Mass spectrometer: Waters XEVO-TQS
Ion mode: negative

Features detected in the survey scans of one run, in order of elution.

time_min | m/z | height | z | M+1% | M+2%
5.33 | 221.113 | 4.8e5 | - | - | -
5.38 | 200.883 | 3.3e6 | - | - | -
5.38 | 201.715 | 1.9e6 | - | - | -
5.38 | 114.394 | 1.5e6 | - | - | -
5.38 | 202.676 | 1.2e6 | - | - | -
5.38 | 283.143 | 1.1e6 | - | - | -
5.38 | 282.695 | 1.1e6 | - | - | -
5.38 | 201.843 | 1.1e6 | - | - | -
5.38 | 218.040 | 7.5e5 | - | - | -
5.42 | 201.011 | 3.0e6 | - | - | -
5.42 | 200.691 | 2.9e6 | - | - | -
5.42 | 115.098 | 2.1e6 | - | - | -
5.42 | 167.082 | 1.9e6 | - | - | -
5.42 | 201.971 | 1.5e6 | - | - | -
5.42 | 154.470 | 1.4e6 | - | - | -
5.42 | 254.721 | 1.4e6 | - | - | -
5.42 | 254.977 | 1.3e6 | - | - | -
5.42 | 203.188 | 1.3e6 | - | - | -
5.42 | 200.499 | 1.3e6 | - | - | -
5.42 | 203.892 | 1.2e6 | - | - | -
5.42 | 201.907 | 1.1e6 | - | - | -
5.42 | 237.053 | 1.1e6 | - | - | -
5.42 | 62.280 | 9.2e5 | - | - | -
5.42 | 282.759 | 9.1e5 | - | - | -
5.42 | 202.484 | 6.6e5 | - | - | -
5.42 | 154.406 | 6.4e5 | - | - | -
5.46 | 200.563 | 3.2e6 | - | - | -
5.46 | 202.164 | 2.1e6 | - | - | -
5.46 | 202.100 | 1.8e6 | - | - | -
5.46 | 202.036 | 1.6e6 | - | - | -
5.46 | 201.523 | 1.4e6 | - | - | -
5.46 | 236.604 | 1.2e6 | - | - | -
5.46 | 203.956 | 1.0e6 | - | - | -
5.46 | 201.779 | 9.3e5 | - | - | -
5.46 | 283.400 | 6.5e5 | - | - | -
5.46 | 201.587 | 6.4e5 | - | - | -
5.46 | 123.997 | 6.3e5 | - | - | -
5.51 | 94.867 | 2.9e6 | - | - | -
5.51 | 201.459 | 1.7e6 | - | - | -
5.51 | 141.218 | 1.6e6 | - | - | -
5.51 | 254.849 | 1.1e6 | - | - | -
5.51 | 165.161 | 9.4e5 | - | - | -
5.51 | 119.259 | 7.9e5 | - | - | -
5.51 | 178.989 | 7.4e5 | - | - | -
5.51 | 115.290 | 6.9e5 | - | - | -
5.55 | 201.331 | 2.6e6 | - | - | -
5.55 | 154.918 | 1.9e6 | - | - | -
5.55 | 237.181 | 1.8e6 | - | - | -
5.55 | 166.826 | 1.5e6 | - | - | -
5.55 | 235.132 | 9.4e5 | - | - | -
5.55 | 121.244 | 9.1e5 | - | - | -
5.55 | 238.973 | 8.7e5 | - | - | -
5.55 | 203.124 | 7.8e5 | - | - | -
5.55 | 156.839 | 5.8e5 | - | - | -
5.55 | 237.949 | 5.4e5 | - | - | -
5.60 | 201.395 | 2.1e6 | - | - | -
5.60 | 236.797 | 1.5e6 | - | - | -
5.60 | 236.989 | 1.5e6 | - | - | -
5.60 | 200.435 | 1.4e6 | - | - | -
5.60 | 236.925 | 1.1e6 | - | - | -
5.60 | 238.013 | 7.8e5 | - | - | -
5.60 | 255.297 | 5.9e5 | - | - | -
5.64 | 155.174 | 1.4e6 | - | - | -
5.64 | 167.274 | 1.3e6 | - | - | -
5.64 | 202.612 | 1.1e6 | - | - | -
5.64 | 154.662 | 1.0e6 | - | - | -
5.64 | 164.713 | 6.8e5 | - | - | -
5.68 | 172.843 | 3.9e6 | - | - | -
5.68 | 194.802 | 1.8e6 | - | - | -
5.68 | 94.419 | 1.3e6 | - | - | -
5.68 | 164.905 | 1.2e6 | - | - | -
5.68 | 118.875 | 6.2e5 | - | - | -
5.73 | 61.576 | 1.3e6 | - | - | -
5.73 | 255.233 | 9.3e5 | - | - | -
5.73 | 255.169 | 7.8e5 | - | - | -
5.77 | 174.892 | 3.4e6 | - | - | -
5.77 | 196.594 | 1.7e6 | - | - | -
5.77 | 235.004 | 9.0e5 | - | - | -
5.77 | 165.289 | 5.7e5 | - | - | -
5.77 | 240.381 | 4.9e5 | - | - | -
5.82 | 94.931 | 3.8e6 | - | - | -
5.82 | 218.040 | 3.5e6 | - | - | -
5.82 | 218.168 | 2.7e6 | - | - | -
5.82 | 220.664 | 1.1e6 | - | - | -
5.82 | 332.818 | 1.0e6 | - | - | -
5.82 | 218.360 | 7.9e5 | - | - | -
5.82 | 283.208 | 6.0e5 | - | - | -
5.86 | 374.938 | 3.4e6 | - | - | -
5.86 | 217.912 | 3.2e6 | - | - | -
5.86 | 217.464 | 2.9e6 | - | - | -
5.86 | 94.547 | 2.4e6 | - | - | -
5.86 | 374.810 | 2.4e6 | - | - | -
5.86 | 217.592 | 1.7e6 | - | - | -
5.86 | 220.792 | 1.0e6 | - | - | -
5.86 | 136.097 | 8.3e5 | - | - | -
5.86 | 118.683 | 5.6e5 | - | - | -
5.86 | 132.511 | 4.0e5 | - | - | -
5.90 | 174.700 | 3.3e6 | - | - | -
5.90 | 175.020 | 3.1e6 | - | - | -
5.90 | 175.084 | 2.6e6 | - | - | -
5.90 | 217.656 | 2.4e6 | - | - | -
5.90 | 140.962 | 2.2e6 | - | - | -
5.90 | 221.049 | 2.0e6 | - | - | -
5.90 | 218.936 | 1.8e6 | - | - | -
5.90 | 374.490 | 1.8e6 | - | - | -
5.90 | 117.019 | 1.7e6 | - | - | -
5.90 | 375.066 | 1.7e6 | - | - | -
5.90 | 221.177 | 1.3e6 | - | - | -
5.90 | 240.765 | 1.2e6 | - | - | -
5.90 | 218.872 | 1.1e6 | - | - | -
5.90 | 220.856 | 1.1e6 | - | - | -
5.90 | 195.250 | 1.0e6 | - | - | -
5.90 | 239.101 | 5.0e5 | - | - | -
5.90 | 169.194 | 4.7e5 | - | - | -
5.90 | 120.796 | 4.0e5 | - | - | -
5.95 | 216.375 | 4.2e6 | - | - | -
5.95 | 174.764 | 3.8e6 | - | - | -
5.95 | 174.828 | 3.3e6 | - | - | -
5.95 | 374.746 | 2.8e6 | - | - | -
5.95 | 218.104 | 2.7e6 | - | - | -
5.95 | 374.874 | 2.5e6 | - | - | -
5.95 | 175.148 | 2.5e6 | - | - | -
5.95 | 217.784 | 2.4e6 | - | - | -
5.95 | 217.528 | 2.1e6 | - | - | -
5.95 | 374.554 | 1.8e6 | - | - | -
5.95 | 203.060 | 1.4e6 | - | - | -
5.95 | 219.000 | 1.3e6 | - | - | -
5.95 | 218.488 | 1.0e6 | - | - | -
5.95 | 175.404 | 1.0e6 | - | - | -
5.95 | 166.506 | 9.5e5 | - | - | -
5.95 | 324.624 | 6.8e5 | - | - | -
5.95 | 242.686 | 5.0e5 | - | - | -
5.99 | 217.976 | 4.1e6 | - | - | -
5.99 | 174.956 | 3.9e6 | - | - | -
5.99 | 217.720 | 2.9e6 | - | - | -
5.99 | 217.848 | 2.7e6 | - | - | -
5.99 | 220.984 | 2.1e6 | - | - | -
5.99 | 374.682 | 2.0e6 | - | - | -
5.99 | 167.146 | 1.9e6 | - | - | -
5.99 | 221.241 | 1.5e6 | - | - | -
5.99 | 174.444 | 1.4e6 | - | - | -
5.99 | 375.258 | 1.3e6 | - | - | -
5.99 | 220.728 | 1.3e6 | - | - | -
5.99 | 332.882 | 1.0e6 | - | - | -
5.99 | 290.953 | 9.2e5 | - | - | -
5.99 | 160.872 | 7.7e5 | - | - | -
5.99 | 252.672 | 7.1e5 | - | - | -
5.99 | 282.887 | 6.6e5 | - | - | -
5.99 | 61.512 | 5.7e5 | - | - | -
5.99 | 237.565 | 5.1e5 | - | - | -
5.99 | 248.959 | 4.8e5 | - | - | -
6.04 | 238.973 | 2.4e6 | - | - | -
6.04 | 374.618 | 1.8e6 | - | - | -
6.04 | 202.804 | 1.2e6 | - | - | -
6.04 | 375.322 | 1.1e6 | - | - | -
6.04 | 220.600 | 9.2e5 | - | - | -
6.04 | 220.536 | 8.3e5 | - | - | -
6.04 | 202.932 | 8.1e5 | - | - | -
6.04 | 248.895 | 5.7e5 | - | - | -
6.04 | 283.143 | 5.6e5 | - | - | -
6.08 | 375.130 | 2.6e6 | - | - | -
6.08 | 375.194 | 1.8e6 | - | - | -
6.08 | 374.426 | 1.4e6 | - | - | -
6.08 | 175.980 | 9.8e5 | - | - | -
6.08 | 195.762 | 8.4e5 | - | - | -
6.08 | 237.693 | 6.4e5 | - | - | -
6.08 | 203.252 | 5.9e5 | - | - | -
6.12 | 140.770 | 2.9e6 | - | - | -
6.12 | 175.276 | 2.8e6 | - | - | -
6.12 | 221.113 | 1.9e6 | - | - | -
6.12 | 174.508 | 1.7e6 | - | - | -
6.12 | 95.316 | 1.5e6 | - | - | -
6.12 | 218.296 | 1.1e6 | - | - | -
6.12 | 255.105 | 8.9e5 | - | - | -
6.17 | 174.572 | 4.3e6 | - | - | -
6.17 | 175.212 | 3.2e6 | - | - | -
6.17 | 174.636 | 2.8e6 | - | - | -
6.17 | 175.340 | 1.4e6 | - | - | -
6.17 | 374.362 | 1.3e6 | - | - | -
6.17 | 266.756 | 8.8e5 | - | - | -
6.17 | 132.768 | 8.5e5 | - | - | -
6.17 | 196.914 | 7.2e5 | - | - | -
6.17 | 254.785 | 6.9e5 | - | - | -
6.17 | 241.150 | 6.5e5 | - | - | -
6.21 | 218.232 | 2.9e6 | - | - | -
6.21 | 173.356 | 1.5e6 | - | - | -
6.21 | 140.834 | 1.3e6 | - | - | -
6.21 | 242.878 | 8.7e5 | - | - | -
6.21 | 167.274 | 8.6e5 | - | - | -
6.21 | 239.869 | 6.0e5 | - | - | -
6.21 | 240.958 | 4.6e5 | - | - | -
6.25 | 219.128 | 1.6e6 | - | - | -
6.25 | 61.832 | 1.3e6 | - | - | -
6.25 | 114.778 | 1.2e6 | - | - | -
6.25 | 238.717 | 9.1e5 | - | - | -
6.25 | 298.891 | 8.7e5 | - | - | -
6.25 | 218.808 | 7.8e5 | - | - | -
6.25 | 238.589 | 7.7e5 | - | - | -
6.25 | 219.192 | 6.7e5 | - | - | -
6.25 | 219.256 | 5.3e5 | - | - | -
